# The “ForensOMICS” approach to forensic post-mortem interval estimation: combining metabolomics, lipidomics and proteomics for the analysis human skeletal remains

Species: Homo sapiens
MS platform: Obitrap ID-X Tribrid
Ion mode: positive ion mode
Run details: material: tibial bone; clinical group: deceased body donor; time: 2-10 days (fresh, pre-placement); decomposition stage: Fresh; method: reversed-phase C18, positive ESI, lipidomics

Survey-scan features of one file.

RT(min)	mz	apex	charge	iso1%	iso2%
9.18	1038.7780	8.8e5	-	-	-
9.18	797.9997	8.5e5	-	-	-
9.19	785.6256	1.3e6	1	75	-
9.19	786.6672	8.2e5	-	-	-
9.19	509.3840	7.7e5	-	-	-
9.19	820.0127	7.4e5	-	-	-
9.20	1125.8269	3.0e6	-	-	-
9.20	843.7078	2.5e6	1	45	-
9.20	621.5455	1.8e6	1	56	-
9.20	844.0846	1.7e6	-	-	-
9.20	837.0903	1.3e6	-	-	-
9.20	735.0230	1.3e6	-	-	-
9.20	915.7672	1.1e6	-	-	-
9.20	880.7183	1.1e6	-	-	-
9.20	877.6642	1.0e6	-	-	-
9.20	989.7820	8.6e5	-	-	-
9.20	643.9079	8.2e5	-	-	-
9.20	763.6446	8.0e5	-	-	-
9.20	881.1175	7.9e5	-	-	-
9.20	967.6644	7.8e5	-	-	-
9.20	469.3936	7.1e5	-	-	-
9.21	928.7260	2.0e6	-	-	-
9.21	578.4136	9.9e5	-	-	-
9.21	978.7581	8.7e5	-	-	-
9.21	640.5358	8.3e5	-	-	-
9.21	687.9343	8.3e5	-	-	-
9.21	757.0358	8.0e5	-	-	-
9.21	554.0598	6.9e5	-	-	-
9.21	496.3856	6.5e5	-	-	-
9.22	871.7376	3.4e6	1	61	-
9.22	698.6084	3.2e6	1	46	-
9.22	873.6782	1.6e6	-	-	-
9.22	945.6505	1.5e6	-	-	-
9.22	845.6470	7.5e5	-	-	-
9.23	787.6423	8.8e5	-	-	-
9.24	628.5514	1.3e6	-	-	-
9.24	727.6285	9.4e5	-	-	-
9.25	870.7313	2.7e6	-	-	-
9.25	969.8137	1.6e6	-	-	-
9.26	834.6140	1.0e6	-	-	-
9.26	636.7805	9.8e5	-	-	-
9.26	664.5877	8.8e5	-	-	-
9.26	584.4372	8.5e5	-	-	-
9.26	995.8304	7.6e5	-	-	-
9.26	557.4452	7.5e5	-	-	-
9.27	802.6550	1.8e6	1	54	-
9.27	876.6612	1.7e6	-	-	-
9.27	1000.8157	8.1e5	-	-	-
9.28	968.8074	3.2e6	-	-	-
9.28	960.8207	2.8e6	1	62	-
9.28	858.7170	2.3e6	-	-	-
9.28	862.7125	1.9e6	1	44	-
9.28	780.6353	1.3e6	-	-	-
9.28	983.7928	9.6e5	-	-	-
9.28	665.9202	8.4e5	-	-	-
9.28	891.7483	8.1e5	-	-	-
9.28	597.7512	8.0e5	-	-	-
9.28	452.3953	7.8e5	-	-	-
9.28	806.6494	7.3e5	-	-	-
9.29	973.7870	2.0e6	-	-	-
9.29	943.7221	1.9e6	-	-	-
9.29	578.5867	1.1e6	-	-	-
9.29	558.4170	8.1e5	-	-	-
9.29	607.7645	6.6e5	-	-	-
9.29	882.7332	6.4e5	-	-	-
9.30	754.6181	2.1e6	1	62	-
9.30	899.6940	1.4e6	-	-	-
9.30	757.5950	1.2e6	-	-	-
9.31	576.5715	1.6e6	1	55	-
9.31	993.8143	1.3e6	-	-	-
9.32	594.5820	3.5e6	1	48	-
9.32	519.3772	1.0e6	-	-	-
9.32	926.7090	8.3e5	-	-	-
9.32	616.9597	8.1e5	-	-	-
9.33	628.6029	2.3e6	1	58	-
9.34	651.1214	6.5e5	-	-	-
9.35	668.5957	1.0e6	-	-	-
9.37	917.7255	1.5e6	-	-	-
9.37	859.7182	1.3e6	-	-	-
9.37	991.7988	1.2e6	-	-	-
9.38	942.7385	2.2e6	-	-	-
9.38	602.5874	1.7e6	1	54	-
9.38	829.6525	1.5e6	-	-	-
9.38	636.4463	1.1e6	-	-	-
9.38	866.5993	8.0e5	-	-	-
9.38	946.6552	6.5e5	-	-	-
9.39	668.9837	8.7e5	-	-	-
9.40	783.6108	1.1e6	-	-	-
9.40	856.7085	1.1e6	-	-	-
9.40	884.7393	8.3e5	-	-	-
9.40	972.7843	3.5e6	-	-	-
9.40	782.6853	3.0e6	-	-	-
9.40	810.7136	2.1e6	1	25	-
9.40	924.1397	2.0e6	-	-	-
9.40	926.7446	1.9e6	-	-	-
9.40	757.0355	1.3e6	-	-	-
9.40	983.8290	1.3e6	1	41	-
9.40	1126.8299	1.0e6	-	-	-
9.40	961.7538	9.1e5	-	-	-
9.40	1170.8567	9.0e5	-	-	-
9.40	770.6760	8.9e5	-	-	-
9.40	967.6641	8.9e5	-	-	-
9.40	998.8020	8.0e5	-	-	-
9.40	703.5395	7.5e5	-	-	-
9.40	833.6385	7.5e5	-	-	-
9.40	439.3827	6.9e5	-	-	-
9.41	745.5932	1.4e6	1	47	-
9.41	1082.8039	9.6e5	-	-	-
9.41	952.7300	8.4e5	-	-	-
9.41	651.4559	7.3e5	-	-	-
9.41	816.6756	7.2e5	-	-	-
9.41	596.5100	6.9e5	-	-	-
9.42	756.6328	1.1e6	1	72	-
9.42	708.5119	9.1e5	-	-	-
9.42	508.3263	6.9e5	-	-	-
9.43	981.8155	3.1e6	-	-	-
9.43	901.7281	2.4e6	-	-	-
9.43	787.6444	1.3e6	1	53	-
9.43	959.7514	1.3e6	-	-	-
9.43	1007.8302	1.2e6	-	-	-
9.43	986.7691	1.1e6	1	70	-
9.43	957.7941	8.7e5	-	-	-
9.43	797.9990	7.9e5	-	-	-
9.43	881.1162	7.8e5	-	-	-
9.45	607.7638	9.3e5	-	-	-
9.45	815.6745	8.0e5	-	-	-
9.46	827.7130	2.6e6	-	-	-
9.46	982.8236	2.5e6	-	-	-
9.46	855.6674	2.1e6	-	-	-
9.46	775.6441	1.3e6	-	-	-
9.46	467.3737	1.2e6	-	-	-
9.46	985.7676	1.1e6	-	-	-
9.46	554.0597	1.1e6	-	-	-
9.46	841.6905	1.0e6	1	54	-
9.46	774.6673	9.2e5	-	-	-
9.46	558.4169	9.2e5	-	-	-
9.46	598.0860	8.8e5	-	-	-
9.46	837.0900	8.2e5	-	-	-
9.46	774.6219	7.1e5	-	-	-
9.47	858.6825	6.8e5	-	-	-
9.48	887.7344	2.0e6	1	73	-
9.48	833.2409	1.1e6	-	-	-
9.48	937.8266	7.7e5	-	-	-
9.49	811.6848	2.0e6	-	-	-
9.49	856.6710	1.4e6	-	-	-
9.49	578.4136	1.0e6	-	-	-
9.49	519.3772	8.7e5	-	-	-
9.49	493.3895	1.8e6	-	-	-
9.49	773.6654	1.5e6	-	-	-
9.49	654.5668	1.3e6	1	56	-
9.49	813.6584	1.1e6	1	58	-
9.49	628.4994	8.5e5	-	-	-
9.49	599.3800	8.4e5	-	-	-
9.49	823.6411	8.1e5	-	-	-
9.49	628.4631	7.2e5	-	-	-
9.50	1006.8271	1.5e6	-	-	-
9.50	971.7730	1.4e6	-	-	-
9.50	832.2406	1.3e6	-	-	-
9.50	791.6737	1.3e6	-	-	-
9.50	913.7900	1.2e6	-	-	-
9.50	834.2395	1.1e6	-	-	-
9.50	823.7174	8.7e5	-	-	-
9.50	363.3109	6.6e5	-	-	-
9.50	577.5193	6.5e5	-	-	-
9.50	557.4446	6.4e5	-	-	-
9.51	523.3359	8.6e5	-	-	-
9.52	622.4398	8.3e5	-	-	-
9.53	799.6815	3.1e6	1	52	-
9.53	798.6296	2.4e6	1	41	-
9.53	912.7852	2.2e6	-	-	-
9.53	593.0886	1.1e6	-	-	-
9.53	831.6660	7.3e5	-	-	-
9.54	881.6829	2.6e6	1	56	-
9.54	943.7559	2.3e6	-	-	-
9.54	839.6737	1.1e6	-	-	-
9.54	539.3841	1.0e6	-	-	-
9.54	494.3929	9.1e5	-	-	-
9.54	583.0759	7.4e5	-	-	-
9.55	974.7490	1.6e6	1	59	-
9.55	524.3744	1.2e6	-	-	-
9.55	496.3850	7.7e5	-	-	-
9.55	648.6289	6.4e5	-	-	-
9.56	789.6597	1.4e6	1	69	-
9.57	970.7723	2.6e6	-	-	-
9.58	841.7156	1.7e6	-	-	-
9.58	646.9705	8.0e5	-	-	-
9.58	643.9081	8.0e5	-	-	-
9.58	954.7463	7.5e5	-	-	-
9.58	739.6276	7.1e5	-	-	-
9.59	909.6236	1.0e6	-	-	-
9.60	634.6132	1.7e6	1	66	-
9.60	908.7016	1.5e6	-	-	-
9.60	593.5979	1.3e6	-	-	-
9.60	508.3259	8.0e5	-	-	-
9.60	969.7713	2.5e6	-	-	-
9.60	993.8507	2.5e6	-	-	-
9.60	842.7181	1.4e6	-	-	-
9.60	680.5825	1.3e6	1	50	-
9.60	772.6650	8.3e5	-	-	-
9.60	932.1367	7.2e5	-	-	-
